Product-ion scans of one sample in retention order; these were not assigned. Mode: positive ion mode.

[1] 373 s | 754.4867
751.368 ... 7
657.471 ... 6
578.063 ... 6
560.797 ... 6
551.123 ... 7
453.199 ... 6
449.305 ... 7
439.198 ... 11
438.197 ... 20
437.194 ... 100
436.088 ... 9
346.069 ... 6
281.180 ... 6
176.073 ... 7

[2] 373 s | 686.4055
640.124 ... 9
567.265 ... 9
551.865 ... 10
549.485 ... 25
483.030 ... 9
437.199 ... 31
274.217 ... 10
273.208 ... 33
272.202 ... 100
271.191 ... 10
270.184 ... 22
239.245 ... 11
166.941 ... 9
159.199 ... 9

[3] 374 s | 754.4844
751.639 ... 11
682.076 ... 10
650.622 ... 11
524.706 ... 10
487.150 ... 10
446.948 ... 13
438.196 ... 47
437.309 ... 11
437.192 ... 100
359.152 ... 11
305.150 ... 10
201.168 ... 11
186.079 ... 10
147.170 ... 12

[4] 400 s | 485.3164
485.315 ... 100
467.266 ... 8
449.511 ... 10
419.176 ... 10
392.266 ... 10
383.151 ... 9
368.857 ... 8
268.167 ... 9
244.212 ... 9
226.251 ... 8
175.116 ... 8
161.126 ... 9
108.087 ... 10
104.991 ... 9

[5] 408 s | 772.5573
772.554 ... 16
674.289 ... 13
593.172 ... 14
544.339 ... 17
540.801 ... 14
448.187 ... 15
364.965 ... 14
339.921 ... 13
289.856 ... 12
275.152 ... 14
185.076 ... 16
184.072 ... 100
146.989 ... 13
123.984 ... 16

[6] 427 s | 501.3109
497.151 ... 12
484.304 ... 41
483.302 ... 100
483.064 ... 11
385.190 ... 15
358.975 ... 11
327.121 ... 10
320.168 ... 10
301.101 ... 13
246.179 ... 11
244.176 ... 10
242.282 ... 18
242.155 ... 10
134.998 ... 14

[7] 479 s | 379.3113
379.313 ... 100
312.307 ... 11
297.215 ... 11
279.180 ... 13
268.307 ... 12
265.213 ... 12
265.171 ... 12
249.967 ... 11
237.125 ... 12
195.091 ... 22
183.105 ... 12
182.084 ... 32
117.069 ... 11
105.069 ... 11

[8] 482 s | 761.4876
761.486 ... 32
754.961 ... 13
605.552 ... 13
602.533 ... 19
479.233 ... 13
436.208 ... 12
400.254 ... 12
351.262 ... 21
245.191 ... 13
185.992 ... 14
184.073 ... 100
182.020 ... 12
168.034 ... 15
130.950 ... 12

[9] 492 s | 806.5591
804.693 ... 11
787.598 ... 12
723.550 ... 9
661.613 ... 12
411.246 ... 9
277.217 ... 10
255.145 ... 9
184.073 ... 100
182.058 ... 9
175.101 ... 9
146.989 ... 10
133.079 ... 10
123.116 ... 10
89.979 ... 10

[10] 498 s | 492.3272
476.337 ... 13
419.220 ... 22
412.278 ... 16
405.301 ... 14
364.173 ... 41
363.173 ... 100
322.348 ... 21
308.113 ... 16
307.113 ... 37
254.247 ... 12
252.052 ... 12
251.046 ... 14
155.008 ... 12
86.094 ... 16

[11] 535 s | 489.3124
489.313 ... 100
487.500 ... 12
472.440 ... 12
372.216 ... 13
307.107 ... 12
243.153 ... 16
228.153 ... 13
223.113 ... 15
216.087 ... 14
201.050 ... 13
199.059 ... 13
184.072 ... 12
174.050 ... 12
136.044 ... 11

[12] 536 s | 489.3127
489.311 ... 100
452.322 ... 11
326.330 ... 10
282.290 ... 12
274.220 ... 9
265.064 ... 9
249.198 ... 11
214.117 ... 10
211.091 ... 9
201.044 ... 10
184.083 ... 10
170.045 ... 10
137.057 ... 10
103.057 ... 8

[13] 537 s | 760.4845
760.487 ... 30
758.494 ... 8
642.513 ... 8
623.512 ... 14
617.510 ... 9
604.552 ... 8
601.520 ... 9
355.064 ... 8
290.092 ... 9
270.925 ... 8
184.073 ... 100
168.045 ... 15
161.137 ... 11
115.141 ... 9

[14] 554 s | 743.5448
696.470 ... 19
682.476 ... 35
602.526 ... 33
601.522 ... 51
600.538 ... 47
599.501 ... 30
576.502 ... 36
558.488 ... 27
385.237 ... 100
381.292 ... 23
265.255 ... 18
185.078 ... 30
184.073 ... 87
104.103 ... 17

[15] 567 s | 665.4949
665.499 ... 58
525.488 ... 16
524.473 ... 38
523.474 ... 100
507.376 ... 18
495.268 ... 17
492.353 ... 15
358.184 ... 17
282.274 ... 16
212.206 ... 15
211.239 ... 17
189.142 ... 15
188.104 ... 27
161.131 ... 15

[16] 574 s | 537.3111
537.309 ... 100
405.195 ... 16
323.145 ... 11
299.306 ... 23
291.233 ... 12
289.808 ... 12
283.283 ... 20
282.278 ... 54
277.210 ... 13
264.267 ... 33
209.062 ... 13
184.137 ... 14
144.078 ... 15
86.092 ... 11

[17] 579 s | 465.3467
424.307 ... 15
423.304 ... 23
406.289 ... 16
405.291 ... 32
378.330 ... 16
378.300 ... 56
377.295 ... 100
329.241 ... 17
326.303 ... 19
308.332 ... 25
293.168 ... 15
261.107 ... 15
223.080 ... 16
149.086 ... 19

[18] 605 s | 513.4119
513.411 ... 100
460.305 ... 13
352.977 ... 16
311.313 ... 14
284.268 ... 16
283.267 ... 20
268.300 ... 15
257.213 ... 15
228.237 ... 14
227.200 ... 13
203.118 ... 15
142.963 ... 14
134.092 ... 13
121.099 ... 16

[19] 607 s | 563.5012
561.515 ... 16
426.430 ... 12
425.398 ... 100
404.312 ... 13
369.367 ... 13
351.220 ... 14
310.313 ... 16
299.306 ... 13
282.277 ... 21
224.091 ... 12
155.013 ... 14
152.106 ... 14
125.131 ... 13
90.066 ... 18

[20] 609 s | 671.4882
671.485 ... 100
669.484 ... 13
639.460 ... 13
615.499 ... 20
550.325 ... 13
449.368 ... 14
416.370 ... 13
311.294 ... 22
283.260 ... 20
266.286 ... 14
258.247 ... 14
101.073 ... 15
95.088 ... 22
83.088 ... 14

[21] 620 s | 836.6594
836.656 ... 100
834.556 ... 18
781.550 ... 19
780.544 ... 18
774.498 ... 35
773.591 ... 13
721.489 ... 14
652.611 ... 13
575.508 ... 17
421.288 ... 67
268.991 ... 14
233.205 ... 13
184.073 ... 56
175.098 ... 15

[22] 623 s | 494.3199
454.338 ... 14
452.336 ... 14
451.328 ... 25
434.330 ... 20
433.319 ... 54
406.333 ... 53
405.330 ... 100
365.168 ... 38
309.105 ... 36
253.044 ... 36
251.062 ... 11
195.093 ... 10
95.092 ... 11
87.041 ... 11

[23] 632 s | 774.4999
774.497 ... 96
772.546 ... 14
615.502 ... 12
573.481 ... 11
495.276 ... 11
466.319 ... 12
359.256 ... 11
343.321 ... 12
198.084 ... 11
185.111 ... 12
184.073 ... 100
113.060 ... 12
105.064 ... 13
96.089 ... 11

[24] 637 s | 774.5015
774.502 ... 67
772.547 ... 19
771.582 ... 14
507.263 ... 9
367.285 ... 10
207.095 ... 11
197.084 ... 10
189.076 ... 12
184.073 ... 100
164.018 ... 10
161.126 ... 12
133.086 ... 15
119.084 ... 11
112.050 ... 11

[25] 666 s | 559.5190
559.521 ... 100
557.513 ... 6
556.610 ... 5
541.352 ... 7
524.315 ... 7
515.328 ... 8
501.354 ... 6
494.381 ... 6
478.310 ... 5
373.303 ... 6
269.240 ... 6
183.054 ... 6
163.001 ... 6
87.054 ... 9

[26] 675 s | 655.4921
655.493 ... 100
629.721 ... 11
515.410 ... 10
348.240 ... 10
305.165 ... 10
267.176 ... 13
261.224 ... 15
260.182 ... 11
247.244 ... 11
207.150 ... 11
196.181 ... 11
149.130 ... 10
135.003 ... 11
101.073 ... 14

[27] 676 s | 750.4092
748.492 ... 12
747.490 ... 11
713.394 ... 10
712.387 ... 27
711.383 ... 48
710.483 ... 13
710.388 ... 72
709.477 ... 18
709.384 ... 100
612.509 ... 13
611.506 ... 20
184.075 ... 10
164.007 ... 46
120.964 ... 10

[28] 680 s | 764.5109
764.501 ... 9
762.500 ... 100
761.484 ... 7
751.453 ... 6
745.286 ... 6
627.523 ... 9
625.515 ... 8
506.251 ... 6
480.243 ... 10
327.238 ... 6
184.073 ... 7
167.978 ... 11
137.129 ... 6
119.084 ... 6

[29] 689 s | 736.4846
736.479 ... 38
697.473 ... 68
599.497 ... 81
598.489 ... 18
597.478 ... 19
591.532 ... 18
578.519 ... 17
577.516 ... 76
575.502 ... 32
480.248 ... 17
415.226 ... 25
184.073 ... 22
164.008 ... 100
120.965 ... 41

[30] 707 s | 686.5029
683.436 ... 15
680.581 ... 18
633.516 ... 17
631.490 ... 14
582.367 ... 16
549.488 ... 15
531.370 ... 14
474.320 ... 16
265.164 ... 15
189.076 ... 14
177.116 ... 13
170.045 ... 14
120.964 ... 13
101.070 ... 100

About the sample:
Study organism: Homo sapiens
Mass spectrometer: maXis
Preparation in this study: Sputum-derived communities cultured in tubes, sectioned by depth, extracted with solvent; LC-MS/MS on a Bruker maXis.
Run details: treatment: untreated; material: sputum culture section
Data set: 3D WinCF Tubes
MassIVE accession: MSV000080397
